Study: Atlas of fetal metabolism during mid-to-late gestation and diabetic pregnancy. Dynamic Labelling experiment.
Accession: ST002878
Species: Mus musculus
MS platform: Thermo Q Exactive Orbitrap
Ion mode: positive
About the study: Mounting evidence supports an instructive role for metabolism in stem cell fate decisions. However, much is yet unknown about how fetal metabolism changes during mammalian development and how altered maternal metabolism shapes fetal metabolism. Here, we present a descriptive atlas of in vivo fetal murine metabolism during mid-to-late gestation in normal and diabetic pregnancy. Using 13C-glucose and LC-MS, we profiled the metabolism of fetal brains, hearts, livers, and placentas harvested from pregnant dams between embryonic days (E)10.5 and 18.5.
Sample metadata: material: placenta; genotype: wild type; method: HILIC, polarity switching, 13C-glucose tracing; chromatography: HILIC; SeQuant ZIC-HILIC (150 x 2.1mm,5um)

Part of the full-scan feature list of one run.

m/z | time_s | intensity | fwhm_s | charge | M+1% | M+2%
129.066 | 242 | 1.3e4 | 29 | - | - | -
120.076 | 245 | 9.0e4 | 20 | - | - | -
210.050 | 245 | 8.6e4 | 23 | - | - | -
229.154 | 245 | 7.8e4 | 45 | - | - | -
166.079 | 245 | 7.6e4 | 23 | - | - | -
120.077 | 245 | 6.6e4 | 20 | - | - | -
246.144 | 245 | 6.5e4 | 58 | - | - | -
166.080 | 245 | 6.3e4 | 19 | - | - | -
107.049 | 245 | 5.0e4 | 23 | - | - | -
121.078 | 245 | 4.2e4 | 20 | - | - | -
300.174 | 245 | 2.2e4 | 35 | - | - | -
148.060 | 245 | 1.2e4 | 35 | - | - | -
105.070 | 245 | 9.9e3 | 35 | - | - | -
421.137 | 245 | 7.0e3 | 16 | - | - | -
302.124 | 249 | 9.0e4 | 13 | - | - | -
212.084 | 249 | 5.3e4 | 91 | - | - | -
294.154 | 249 | 3.8e4 | 51 | - | - | -
229.118 | 249 | 1.8e4 | 55 | - | - | -
146.027 | 249 | 1.6e4 | 13 | - | - | -
147.080 | 249 | 1.3e4 | 29 | - | - | -
188.091 | 249 | 1.3e4 | 61 | - | - | -
84.079 | 249 | 1.0e4 | 29 | - | - | -
70.065 | 249 | 7.7e3 | 16 | - | - | -
87.100 | 252 | 7.3e4 | 10 | - | - | -
289.175 | 252 | 4.4e4 | 32 | - | - | -
158.081 | 252 | 3.5e4 | 32 | - | - | -
119.035 | 252 | 2.7e4 | 13 | - | - | -
330.059 | 252 | 2.5e4 | 35 | - | - | -
255.090 | 252 | 2.3e4 | 32 | - | - | -
110.035 | 252 | 2.2e4 | 13 | - | - | -
228.134 | 252 | 1.5e4 | 38 | - | - | -
391.283 | 252 | 1.1e4 | 129 | - | - | -
159.076 | 252 | 1.0e4 | 45 | - | - | -
127.086 | 252 | 9.2e3 | 84 | - | - | -
217.068 | 255 | 8.8e4 | 23 | - | - | -
362.085 | 255 | 3.8e4 | 29 | - | - | -
206.102 | 255 | 3.6e4 | 26 | - | - | -
287.195 | 255 | 3.0e4 | 16 | - | - | -
221.092 | 255 | 3.0e4 | 19 | - | - | -
232.128 | 255 | 2.6e4 | 26 | - | - | -
239.102 | 255 | 2.5e4 | 13 | - | - | -
180.101 | 255 | 2.4e4 | 35 | - | - | -
203.081 | 255 | 2.3e4 | 13 | - | - | -
370.232 | 255 | 1.9e4 | 26 | - | - | -
514.310 | 258 | 4.6e4 | 13 | - | - | -
176.065 | 258 | 3.4e4 | 16 | - | - | -
231.107 | 258 | 3.3e4 | 26 | - | - | -
321.041 | 258 | 2.7e4 | 22 | - | - | -
187.107 | 258 | 2.5e4 | 35 | - | - | -
361.138 | 258 | 2.1e4 | 13 | - | - | -
144.109 | 261 | 7.9e4 | 16 | - | - | -
213.123 | 261 | 3.3e4 | 26 | - | - | -
133.099 | 261 | 2.6e4 | 13 | - | - | -
175.001 | 261 | 2.3e4 | 13 | - | - | -
198.087 | 265 | 6.2e4 | 23 | - | - | -
256.096 | 265 | 4.1e4 | 19 | - | - | -
144.094 | 268 | 8.9e4 | 26 | - | - | -
84.081 | 268 | 4.9e4 | 19 | - | - | -
184.057 | 271 | 8.1e4 | 22 | - | - | -
76.076 | 274 | 7.7e4 | 25 | - | - | -
102.053 | 277 | 7.1e4 | 44 | - | - | -
176.091 | 287 | 9.0e4 | 25 | - | - | -
156.042 | 287 | 8.9e4 | 16 | - | - | -
120.081 | 309 | 4.2e4 | 33 | - | - | -
88.076 | 312 | 8.5e4 | 19 | - | - | -
72.081 | 312 | 7.6e4 | 10 | - | - | -
144.982 | 312 | 5.9e4 | 49 | - | - | -
383.216 | 312 | 5.1e4 | 53 | - | - | -
178.086 | 312 | 4.7e4 | 16 | - | - | -
310.139 | 312 | 4.5e4 | 19 | - | - | -
111.055 | 312 | 4.0e4 | 19 | - | - | -
221.113 | 312 | 3.2e4 | 16 | - | - | -
86.060 | 312 | 2.9e4 | 43 | - | - | -
217.118 | 312 | 2.5e4 | 16 | - | - | -
245.185 | 312 | 2.4e4 | 13 | - | - | -
184.071 | 312 | 2.0e4 | 16 | - | - | -
221.092 | 312 | 1.7e4 | 16 | - | - | -
194.102 | 312 | 1.6e4 | 16 | - | - | -
202.107 | 312 | 1.5e4 | 13 | - | - | -
261.120 | 312 | 1.4e4 | 13 | - | - | -
123.080 | 312 | 1.3e4 | 33 | - | - | -
195.122 | 312 | 9.4e3 | 13 | - | - | -
96.089 | 312 | 8.9e3 | 40 | - | - | -
212.033 | 312 | 8.1e3 | 17 | - | - | -
186.076 | 315 | 9.6e4 | 33 | 1 | 9 | -
95.061 | 315 | 8.4e4 | 56 | - | - | -
172.133 | 315 | 7.1e4 | 56 | - | - | -
275.159 | 315 | 6.8e4 | 23 | - | - | -
172.116 | 315 | 5.8e4 | 49 | 1 | 18 | -
365.206 | 315 | 5.1e4 | 56 | - | - | -
182.048 | 315 | 4.6e4 | 13 | - | - | -
338.341 | 315 | 4.4e4 | 49 | 1 | 18 | -
146.027 | 315 | 4.3e4 | 23 | - | - | -
144.065 | 315 | 4.2e4 | 30 | - | - | -
295.128 | 315 | 4.1e4 | 26 | - | - | -
266.074 | 315 | 3.9e4 | 23 | - | - | -
180.102 | 315 | 3.4e4 | 26 | - | - | -
313.175 | 315 | 3.4e4 | 52 | - | - | -
174.998 | 315 | 3.2e4 | 13 | - | - | -
277.198 | 315 | 3.1e4 | 46 | - | - | -
168.065 | 315 | 3.1e4 | 33 | - | - | -
487.176 | 315 | 3.1e4 | 17 | - | - | -
74.024 | 315 | 3.0e4 | 23 | - | - | -
455.179 | 315 | 2.9e4 | 19 | - | - | -
228.195 | 315 | 2.8e4 | 46 | - | - | -
142.086 | 315 | 2.8e4 | 49 | - | - | -
236.072 | 315 | 2.8e4 | 36 | - | - | -
146.980 | 315 | 2.7e4 | 36 | - | - | -
228.123 | 315 | 2.7e4 | 30 | - | - | -
141.113 | 315 | 2.6e4 | 33 | - | - | -
176.037 | 315 | 2.5e4 | 17 | - | - | -
126.055 | 315 | 2.4e4 | 43 | - | - | -
122.096 | 315 | 2.3e4 | 30 | - | - | -
193.133 | 315 | 2.3e4 | 46 | - | - | -
123.055 | 315 | 2.2e4 | 27 | - | - | -
146.081 | 315 | 2.0e4 | 19 | - | - | -
396.915 | 315 | 2.0e4 | 16 | - | - | -
114.066 | 315 | 2.0e4 | 43 | - | - | -
83.061 | 315 | 2.0e4 | 49 | - | - | -
209.055 | 315 | 2.0e4 | 23 | - | - | -
136.062 | 315 | 2.0e4 | 46 | - | - | -
197.058 | 315 | 1.9e4 | 17 | - | - | -
216.029 | 315 | 1.9e4 | 17 | - | - | -
158.027 | 315 | 1.8e4 | 19 | - | - | -
135.101 | 315 | 1.8e4 | 40 | - | - | -
220.117 | 315 | 1.7e4 | 26 | - | - | -
197.053 | 315 | 1.6e4 | 20 | - | - | -
220.132 | 315 | 1.6e4 | 33 | - | - | -
144.138 | 315 | 1.5e4 | 27 | - | - | -
251.069 | 315 | 1.3e4 | 23 | - | - | -
298.096 | 315 | 1.3e4 | 40 | - | - | -
448.084 | 315 | 1.3e4 | 13 | - | - | -
219.174 | 315 | 1.3e4 | 43 | - | - | -
283.164 | 315 | 1.3e4 | 43 | - | - | -
199.169 | 315 | 1.3e4 | 43 | - | - | -
151.112 | 315 | 1.2e4 | 27 | - | - | -
434.037 | 315 | 1.2e4 | 37 | - | - | -
141.054 | 315 | 1.2e4 | 13 | - | - | -
292.174 | 315 | 1.2e4 | 17 | - | - | -
391.959 | 315 | 1.2e4 | 13 | - | - | -
232.117 | 315 | 1.1e4 | 23 | - | - | -
144.993 | 315 | 1.1e4 | 33 | - | - | -
177.075 | 315 | 1.0e4 | 13 | - | - | -
139.112 | 315 | 1.0e4 | 23 | - | - | -
155.045 | 315 | 1.0e4 | 23 | - | - | -
139.123 | 315 | 1.0e4 | 33 | - | - | -
84.045 | 315 | 1.0e4 | 30 | - | - | -
159.076 | 315 | 1.0e4 | 27 | - | - | -
270.144 | 315 | 1.0e4 | 13 | - | - | -
161.096 | 315 | 1.0e4 | 27 | - | - | -
94.066 | 315 | 9.6e3 | 30 | - | - | -
245.160 | 315 | 9.6e3 | 17 | - | - | -
151.096 | 315 | 9.3e3 | 17 | - | - | -
88.040 | 315 | 9.2e3 | 27 | - | - | -
417.244 | 315 | 8.8e3 | 13 | - | - | -
100.022 | 315 | 8.3e3 | 17 | - | - | -
127.112 | 315 | 7.8e3 | 27 | - | - | -
153.091 | 315 | 6.9e3 | 30 | - | - | -
196.044 | 315 | 6.3e3 | 13 | - | - | -
124.039 | 315 | 6.1e3 | 24 | - | - | -
204.134 | 318 | 5.4e4 | 26 | - | - | -
245.076 | 318 | 2.0e4 | 24 | - | - | -
192.102 | 318 | 1.3e4 | 20 | - | - | -
294.180 | 322 | 7.4e4 | 23 | - | - | -
158.044 | 322 | 3.0e4 | 24 | - | - | -
212.108 | 322 | 2.6e4 | 37 | - | - | -
274.139 | 322 | 2.4e4 | 23 | - | - | -
158.154 | 322 | 1.8e4 | 43 | - | - | -
280.159 | 322 | 1.3e4 | 17 | - | - | -
154.097 | 322 | 1.2e4 | 17 | - | - | -
252.143 | 322 | 9.2e3 | 33 | - | - | -
385.255 | 322 | 9.1e3 | 20 | - | - | -
226.180 | 322 | 7.3e3 | 20 | - | - | -
186.149 | 322 | 7.3e3 | 26 | - | - | -
117.102 | 322 | 7.1e3 | 24 | - | - | -
267.058 | 325 | 9.3e4 | 24 | 1 | 13 | -
88.076 | 325 | 8.0e4 | 43 | - | - | -
222.097 | 325 | 6.0e4 | 33 | - | - | -
227.113 | 325 | 5.4e4 | 30 | - | - | -
257.124 | 325 | 3.0e4 | 30 | - | - | -
230.138 | 325 | 3.0e4 | 33 | - | - | -
175.071 | 325 | 2.4e4 | 24 | - | - | -
212.112 | 325 | 1.9e4 | 20 | - | - | -
244.111 | 325 | 1.6e4 | 23 | - | - | -
172.152 | 325 | 1.2e4 | 43 | - | - | -
257.074 | 325 | 1.1e4 | 20 | - | - | -
322.186 | 325 | 1.1e4 | 20 | - | - | -
209.068 | 325 | 1.1e4 | 30 | - | - | -
137.132 | 325 | 1.0e4 | 27 | - | - | -
238.074 | 325 | 9.6e3 | 20 | - | - | -
226.107 | 325 | 9.1e3 | 27 | - | - | -
100.040 | 325 | 7.4e3 | 27 | - | - | -
103.051 | 325 | 6.8e3 | 17 | - | - | -
81.045 | 329 | 7.7e4 | 20 | - | - | -
213.094 | 329 | 5.7e4 | 43 | - | - | -
84.081 | 329 | 5.7e4 | 23 | - | - | -
174.038 | 329 | 4.0e4 | 20 | - | - | -
96.081 | 329 | 3.2e4 | 17 | - | - | -
121.032 | 329 | 2.6e4 | 23 | - | - | -
155.010 | 329 | 2.6e4 | 20 | - | - | -
217.154 | 329 | 2.4e4 | 20 | - | - | -
147.076 | 329 | 2.4e4 | 30 | - | - | -
500.295 | 329 | 2.3e4 | 20 | - | - | -
205.100 | 329 | 2.2e4 | 27 | - | - | -
196.063 | 329 | 1.9e4 | 17 | - | - | -
216.098 | 329 | 1.5e4 | 20 | - | - | -
153.054 | 329 | 1.3e4 | 20 | - | - | -
98.984 | 329 | 1.1e4 | 17 | - | - | -
421.199 | 329 | 8.7e3 | 17 | - | - | -
314.146 | 329 | 7.8e3 | 33 | - | - | -
245.149 | 329 | 7.7e3 | 20 | - | - | -
213.159 | 329 | 7.6e3 | 24 | - | - | -
100.112 | 329 | 7.5e3 | 33 | - | - | -
87.056 | 329 | 4.4e3 | 20 | - | - | -
70.066 | 332 | 9.0e4 | 10 | - | - | -
118.083 | 332 | 9.0e4 | 20 | 1 | 9 | -
288.202 | 332 | 7.8e4 | 27 | 1 | 14 | -
158.117 | 332 | 7.7e4 | 43 | 1 | 12 | -
162.050 | 332 | 7.3e4 | 20 | - | - | -
109.076 | 332 | 3.8e4 | 40 | - | - | -
196.097 | 332 | 3.8e4 | 26 | - | - | -
457.189 | 332 | 3.6e4 | 43 | - | - | -
147.047 | 332 | 3.0e4 | 17 | - | - | -
200.121 | 332 | 2.6e4 | 20 | - | - | -
198.123 | 332 | 2.4e4 | 30 | - | - | -
125.071 | 332 | 1.8e4 | 37 | - | - | -
80.050 | 332 | 1.8e4 | 43 | - | - | -
171.089 | 332 | 1.8e4 | 33 | - | - | -
356.217 | 332 | 1.7e4 | 17 | - | - | -
201.087 | 332 | 1.7e4 | 33 | - | - | -
304.175 | 332 | 1.4e4 | 33 | - | - | -
200.103 | 332 | 1.3e4 | 30 | - | - | -
164.074 | 332 | 1.1e4 | 17 | - | - | -
73.078 | 332 | 9.5e3 | 14 | - | - | -
119.083 | 336 | 6.0e4 | 13 | - | - | -
218.113 | 336 | 5.8e4 | 27 | - | - | -
260.196 | 336 | 5.4e4 | 23 | - | - | -
353.206 | 336 | 2.1e4 | 49 | - | - | -
243.133 | 336 | 2.0e4 | 33 | - | - | -
227.122 | 336 | 1.3e4 | 20 | - | - | -
226.119 | 336 | 1.2e4 | 33 | - | - | -
199.069 | 336 | 1.1e4 | 30 | - | - | -
290.268 | 336 | 1.1e4 | 43 | - | - | -
154.134 | 336 | 9.4e3 | 20 | - | - | -
103.956 | 336 | 8.9e3 | 40 | - | - | -
382.875 | 336 | 7.7e3 | 37 | - | - | -
237.195 | 336 | 6.5e3 | 30 | - | - | -
269.111 | 336 | 6.2e3 | 27 | - | - | -
237.143 | 339 | 3.3e4 | 27 | - | - | -
262.090 | 339 | 1.6e4 | 20 | - | - | -
104.107 | 339 | 1.4e4 | 27 | - | - | -
247.128 | 339 | 1.1e4 | 40 | - | - | -
371.023 | 339 | 7.2e3 | 33 | - | - | -
246.094 | 342 | 1.6e4 | 20 | - | - | -
114.119 | 342 | 1.6e4 | 40 | - | - | -
111.117 | 342 | 1.2e4 | 40 | - | - | -
230.113 | 342 | 8.9e3 | 37 | - | - | -
160.034 | 345 | 6.4e4 | 20 | - | - | -
230.132 | 345 | 5.0e4 | 26 | - | - | -
215.139 | 345 | 2.7e4 | 30 | - | - | -
498.279 | 345 | 2.2e4 | 16 | - | - | -
378.131 | 345 | 2.1e4 | 43 | - | - | -
435.207 | 345 | 2.0e4 | 30 | - | - | -
240.095 | 345 | 1.8e4 | 27 | - | - | -
113.109 | 345 | 1.8e4 | 37 | - | - | -
99.056 | 345 | 1.7e4 | 43 | - | - | -
156.102 | 345 | 1.1e4 | 23 | - | - | -
90.092 | 349 | 7.2e4 | 68 | - | - | -
322.054 | 349 | 4.9e4 | 16 | - | - | -
126.102 | 349 | 3.2e4 | 13 | - | - | -
120.084 | 349 | 3.0e4 | 13 | - | - | -
225.116 | 349 | 2.4e4 | 23 | - | - | -
98.097 | 349 | 1.7e4 | 46 | - | - | -
255.090 | 349 | 1.3e4 | 16 | - | - | -
787.163 | 349 | 9.9e3 | 20 | - | - | -
116.084 | 352 | 5.7e4 | 16 | - | - | -
126.091 | 352 | 4.4e4 | 23 | - | - | -
290.159 | 352 | 2.5e4 | 13 | - | - | -
98.060 | 352 | 2.1e4 | 20 | - | - | -
136.021 | 355 | 6.4e4 | 52 | - | - | -
118.065 | 355 | 6.1e4 | 16 | - | - | -
91.055 | 355 | 3.1e4 | 52 | - | - | -
95.086 | 365 | 8.1e4 | 198 | - | - | -
149.027 | 373 | 8.8e4 | 17 | - | - | -
192.050 | 388 | 9.3e4 | 16 | - | - | -
198.097 | 388 | 9.0e4 | 9 | - | - | -
192.123 | 388 | 8.6e4 | 13 | - | - | -
165.076 | 388 | 8.4e4 | 9 | - | - | -
287.059 | 388 | 8.1e4 | 9 | - | - | -
87.044 | 388 | 7.9e4 | 24 | - | - | -
472.239 | 388 | 7.2e4 | 15 | - | - | -
276.144 | 388 | 6.7e4 | 13 | - | - | -
144.065 | 388 | 6.3e4 | 13 | - | - | -
204.086 | 388 | 5.6e4 | 26 | - | - | -
98.984 | 388 | 5.5e4 | 9 | - | - | -
137.046 | 388 | 4.3e4 | 13 | - | - | -
156.102 | 388 | 4.0e4 | 9 | - | - | -
384.149 | 388 | 4.0e4 | 26 | - | - | -
163.071 | 388 | 3.7e4 | 13 | - | - | -
318.938 | 388 | 3.5e4 | 9 | - | - | -
344.090 | 388 | 3.4e4 | 13 | - | - | -
222.097 | 388 | 3.3e4 | 29 | - | - | -
127.050 | 391 | 9.1e4 | 13 | - | - | -
365.206 | 391 | 5.3e4 | 35 | - | - | -
204.097 | 391 | 4.1e4 | 16 | - | - | -
309.041 | 391 | 3.9e4 | 13 | - | - | -
275.134 | 391 | 3.1e4 | 16 | - | - | -
230.113 | 391 | 3.0e4 | 16 | - | - | -
292.035 | 391 | 2.9e4 | 13 | - | - | -
230.121 | 391 | 2.5e4 | 26 | - | - | -
141.113 | 391 | 2.4e4 | 29 | - | - | -
118.065 | 391 | 2.3e4 | 32 | - | - | -
178.122 | 391 | 2.3e4 | 29 | - | - | -
264.107 | 391 | 2.2e4 | 23 | - | - | -
187.071 | 391 | 2.1e4 | 13 | - | - | -
143.081 | 391 | 2.0e4 | 26 | - | - | -
419.314 | 391 | 1.9e4 | 29 | - | - | -
107.086 | 391 | 1.9e4 | 26 | - | - | -
232.042 | 391 | 1.9e4 | 13 | - | - | -
170.117 | 391 | 1.9e4 | 23 | - | - | -
245.113 | 391 | 1.7e4 | 29 | - | - | -
257.149 | 391 | 1.7e4 | 23 | - | - | -
109.065 | 391 | 1.4e4 | 23 | - | - | -
173.081 | 391 | 1.4e4 | 26 | - | - | -
98.097 | 391 | 1.3e4 | 29 | - | - | -
142.122 | 391 | 1.3e4 | 29 | - | - | -
186.087 | 391 | 1.3e4 | 13 | - | - | -
147.076 | 391 | 1.2e4 | 20 | - | - | -
187.126 | 391 | 1.2e4 | 26 | - | - | -
115.095 | 391 | 1.1e4 | 26 | - | - | -
111.081 | 391 | 1.1e4 | 20 | - | - | -
384.220 | 391 | 9.8e3 | 26 | - | - | -
119.086 | 391 | 8.1e3 | 20 | - | - | -
97.065 | 391 | 7.5e3 | 23 | - | - | -
84.081 | 391 | 7.1e3 | 13 | - | - | -
233.063 | 394 | 8.8e4 | 16 | - | - | -
142.086 | 394 | 3.1e4 | 32 | - | - | -
194.117 | 394 | 3.0e4 | 35 | - | - | -
186.221 | 394 | 1.3e4 | 26 | - | - | -
133.032 | 394 | 1.1e4 | 13 | - | - | -
220.132 | 394 | 1.1e4 | 23 | - | - | -
153.091 | 394 | 8.7e3 | 13 | - | - | -
406.131 | 398 | 9.6e4 | 20 | 1 | 19 | -
212.065 | 398 | 2.1e4 | 13 | - | - | -
183.043 | 398 | 1.8e4 | 20 | - | - | -
116.144 | 398 | 1.8e4 | 13 | - | - | -
188.128 | 398 | 1.7e4 | 16 | - | - | -
422.105 | 398 | 1.2e4 | 20 | - | - | -
116.107 | 398 | 1.1e4 | 20 | - | - | -
290.268 | 398 | 1.1e4 | 23 | - | - | -
239.148 | 398 | 9.4e3 | 20 | - | - | -
164.029 | 401 | 6.9e4 | 17 | - | - | -
304.099 | 401 | 6.0e4 | 13 | - | - | -
286.139 | 401 | 5.1e4 | 23 | - | - | -
322.106 | 401 | 4.5e4 | 20 | - | - | -
223.081 | 401 | 4.3e4 | 29 | - | - | -
84.045 | 401 | 4.2e4 | 10 | - | - | -
144.982 | 401 | 4.1e4 | 29 | - | - | -
277.099 | 401 | 2.9e4 | 17 | - | - | -
219.097 | 401 | 2.3e4 | 16 | - | - | -
423.182 | 401 | 2.3e4 | 25 | - | - | -
257.124 | 401 | 2.3e4 | 16 | - | - | -
349.117 | 401 | 2.0e4 | 20 | - | - | -
193.082 | 401 | 2.0e4 | 20 | - | - | -
146.980 | 401 | 1.9e4 | 22 | - | - | -
212.112 | 401 | 1.6e4 | 25 | - | - | -
279.047 | 401 | 1.4e4 | 20 | - | - | -
366.210 | 401 | 1.1e4 | 16 | - | - | -
253.111 | 404 | 7.6e4 | 17 | - | - | -
354.076 | 404 | 7.2e4 | 16 | - | - | -
255.117 | 404 | 6.8e4 | 17 | - | - | -
254.114 | 404 | 4.4e4 | 17 | - | - | -
285.127 | 404 | 3.5e4 | 10 | - | - | -
198.043 | 404 | 3.2e4 | 13 | - | - | -
240.117 | 404 | 3.1e4 | 20 | - | - | -
351.157 | 404 | 2.5e4 | 13 | - | - | -
332.074 | 404 | 2.3e4 | 17 | - | - | -
112.109 | 404 | 2.1e4 | 20 | - | - | -
261.138 | 404 | 2.1e4 | 13 | - | - | -
174.112 | 404 | 1.9e4 | 20 | - | - | -
120.059 | 404 | 1.8e4 | 13 | - | - | -
565.163 | 404 | 1.6e4 | 13 | - | - | -
227.102 | 404 | 1.5e4 | 26 | - | - | -
113.109 | 404 | 1.4e4 | 29 | - | - | -
216.086 | 404 | 1.4e4 | 13 | - | - | -
574.092 | 404 | 1.4e4 | 13 | - | - | -
117.066 | 404 | 1.4e4 | 20 | - | - | -
107.070 | 404 | 1.3e4 | 29 | - | - | -
123.044 | 404 | 1.3e4 | 26 | - | - | -
234.096 | 407 | 8.4e4 | 16 | 1 | 21 | 16
121.028 | 407 | 7.3e4 | 13 | - | - | -
124.087 | 407 | 6.9e4 | 35 | - | - | -
663.181 | 407 | 6.0e4 | 13 | - | - | -
197.044 | 407 | 5.9e4 | 13 | - | - | -
167.034 | 407 | 5.1e4 | 13 | - | - | -
174.076 | 407 | 5.0e4 | 13 | - | - | -
121.063 | 407 | 4.9e4 | 13 | - | - | -
146.081 | 407 | 2.8e4 | 29 | - | - | -
151.039 | 407 | 2.8e4 | 16 | - | - | -
173.092 | 407 | 2.8e4 | 17 | - | - | -
